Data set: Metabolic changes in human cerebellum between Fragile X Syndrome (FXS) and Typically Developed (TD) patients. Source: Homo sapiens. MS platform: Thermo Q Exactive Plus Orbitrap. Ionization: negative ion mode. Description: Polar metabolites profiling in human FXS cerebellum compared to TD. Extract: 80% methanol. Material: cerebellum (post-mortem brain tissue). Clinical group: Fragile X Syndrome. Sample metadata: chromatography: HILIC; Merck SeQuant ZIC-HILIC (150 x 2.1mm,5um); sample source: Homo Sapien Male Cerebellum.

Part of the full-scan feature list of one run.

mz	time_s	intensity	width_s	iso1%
99.019	136	9.5e4	7	-
353.161	136	8.6e4	6	20
108.019	136	5.9e4	6	-
115.050	136	2.9e4	7	-
416.156	136	2.4e4	6	-
122.024	136	2.2e4	6	-
857.460	137	3.2e4	15	-
366.134	137	2.1e4	6	-
277.156	137	4.0e4	9	21
242.176	139	1.5e5	6	19
748.929	139	5.9e4	13	76
225.007	139	4.2e4	9	-
107.049	139	3.1e4	16	-
166.914	139	2.9e4	16	-
303.138	139	2.8e4	6	-
81.658	139	2.6e4	9	-
273.076	139	2.1e4	19	-
168.102	139	2.0e4	6	-
785.948	140	6.5e4	16	112
743.920	140	3.8e4	9	69
149.060	140	3.8e4	41	-
213.143	140	2.1e4	25	-
159.102	141	4.7e4	15	-
130.050	141	2.3e4	7	-
243.171	142	3.8e4	8	-
177.077	143	6.3e4	6	-
207.012	143	4.2e4	7	-
175.097	143	4.2e4	6	-
145.086	143	4.1e4	23	-
102.055	143	2.9e4	23	-
72.008	143	2.2e4	31	-
228.160	143	4.6e4	6	-
112.984	144	1.7e5	48	-
938.485	144	1.0e5	9	131
850.469	144	8.6e4	9	83
385.051	144	8.2e4	6	22
182.045	144	5.0e4	7	-
611.318	144	4.5e4	6	-
930.488	144	4.2e4	7	130
198.078	144	4.1e4	6	-
903.967	144	4.1e4	6	-
786.952	144	3.6e4	12	-
425.110	144	3.4e4	11	-
134.071	144	3.4e4	7	-
172.105	144	2.4e4	29	-
385.223	144	2.4e4	7	-
156.066	144	2.4e4	10	-
103.556	144	2.4e4	9	-
201.077	144	2.1e4	9	-
263.140	144	1.9e4	7	-
471.245	145	1.1e5	4	26
515.271	145	6.6e4	4	28
348.122	145	3.8e4	5	-
559.297	145	3.0e4	6	26
369.155	145	2.8e4	7	-
597.303	145	1.9e4	4	-
101.944	146	2.0e5	7	-
102.000	146	2.0e5	7	-
940.501	146	1.6e5	9	82
427.218	146	1.3e5	6	21
731.697	146	1.3e5	7	116
131.035	146	8.4e4	6	-
103.501	146	7.6e4	6	-
309.102	146	7.5e4	4	13
586.638	146	7.4e4	6	91
103.557	146	7.2e4	7	-
916.473	146	7.1e4	6	96
229.155	146	7.0e4	6	8
614.537	146	6.8e4	6	-
101.942	146	6.0e4	7	-
946.013	146	5.7e4	13	-
101.998	146	5.6e4	7	-
924.488	146	5.3e4	7	83
78.707	146	4.8e4	6	-
928.973	146	4.7e4	9	-
102.111	146	3.9e4	6	-
218.082	146	3.7e4	4	-
588.285	146	3.7e4	9	-
173.117	146	3.4e4	29	-
738.033	146	3.0e4	6	-
727.037	146	2.6e4	7	-
79.782	146	2.3e4	7	-
299.088	146	2.0e4	3	-
383.192	146	1.4e5	4	15
611.652	146	2.9e4	6	64
625.040	146	2.7e4	5	42
621.796	146	2.0e4	6	-
615.039	146	2.0e4	7	-
213.963	147	2.0e5	9	-
714.353	147	1.0e5	7	157
170.996	147	9.0e4	32	-
339.166	147	6.7e4	7	14
880.462	147	5.3e4	7	-
952.500	147	4.9e4	12	129
574.269	147	4.2e4	7	46
614.287	147	3.4e4	9	97
946.515	147	3.2e4	9	-
625.291	147	2.9e4	5	-
621.545	147	2.4e4	8	93
79.745	147	2.3e4	6	-
553.189	148	4.7e4	9	28
602.301	148	2.6e4	9	38
227.140	148	2.3e4	7	-
90.922	149	1.3e5	170	-
184.097	149	2.6e4	15	-
439.125	149	2.0e4	19	31
942.005	150	4.1e4	7	-
217.854	150	2.9e4	10	-
139.006	150	2.6e4	48	-
138.019	150	2.4e4	38	-
118.932	150	2.3e4	6	-
604.286	150	2.2e4	7	-
611.043	150	2.1e4	7	-
152.923	152	4.2e4	76	-
158.892	152	3.7e4	18	-
213.149	152	2.4e4	6	-
199.097	152	2.2e4	34	-
172.991	153	3.4e4	9	-
91.930	153	2.9e4	34	-
155.070	153	2.6e4	47	-
604.035	153	2.3e4	14	-
182.854	153	2.1e4	6	-
118.040	155	1.2e5	7	-
112.039	155	3.3e4	81	-
199.061	155	2.3e4	10	-
163.062	156	2.0e5	7	-
91.021	156	2.0e5	40	-
122.035	156	2.0e5	6	-
120.056	156	2.0e5	7	-
123.055	156	1.9e5	9	-
130.040	156	1.9e5	7	-
124.050	156	1.8e5	6	-
159.067	156	1.8e5	7	-
186.078	156	1.8e5	7	-
105.045	156	1.8e5	7	-
121.051	156	1.7e5	7	-
107.024	156	1.7e5	6	-
133.051	156	1.5e5	7	-
99.019	156	1.5e5	6	-
138.066	156	1.4e5	6	-
110.035	156	1.4e5	6	-
175.062	156	1.4e5	7	-
147.067	156	1.3e5	7	-
114.018	156	1.3e5	6	-
86.023	156	1.3e5	6	-
111.055	156	1.2e5	6	-
162.066	156	1.2e5	7	-
125.035	156	1.1e5	6	-
108.019	156	1.1e5	6	-
81.044	156	1.1e5	9	-
198.078	156	1.0e5	9	-
173.082	156	1.0e5	7	-
95.024	156	1.0e5	7	-
177.077	156	1.0e5	7	-
137.035	156	9.6e4	7	-
189.077	156	9.5e4	7	-
146.071	156	9.4e4	7	-
121.040	156	8.7e4	9	-
134.071	156	8.6e4	6	-
144.056	156	8.6e4	6	-
149.046	156	8.5e4	7	-
97.039	156	8.2e4	6	-
111.019	156	7.6e4	6	-
173.046	156	7.6e4	7	-
202.073	156	7.3e4	7	-
108.055	156	5.9e4	6	-
165.077	156	5.9e4	7	-
150.030	156	5.9e4	4	-
113.034	156	5.8e4	6	-
184.062	156	5.8e4	9	-
166.061	156	5.8e4	7	-
161.082	156	5.7e4	6	-
100.039	156	5.0e4	19	-
190.073	156	4.9e4	6	-
162.077	156	4.9e4	6	-
216.089	156	4.8e4	6	-
127.050	156	4.8e4	6	-
135.055	156	4.3e4	7	-
203.093	156	3.9e4	7	-
115.050	156	3.8e4	7	-
228.088	156	3.4e4	7	-
214.073	156	3.3e4	6	-
119.060	156	3.3e4	7	-
110.023	156	3.0e4	18	-
116.034	156	3.0e4	9	-
243.100	156	2.8e4	4	-
230.104	156	2.8e4	7	-
229.084	156	2.7e4	6	-
200.173	156	2.7e4	59	-
72.008	156	2.7e4	7	-
224.094	156	2.4e4	3	-
221.068	156	2.4e4	4	-
239.105	156	2.3e4	12	-
75.007	158	1.5e5	53	-
134.006	158	4.8e4	12	-
180.033	159	3.6e4	16	-
186.114	159	2.2e4	13	-
130.040	162	1.2e5	13	-
133.051	162	1.1e5	7	-
213.089	162	6.2e4	7	-
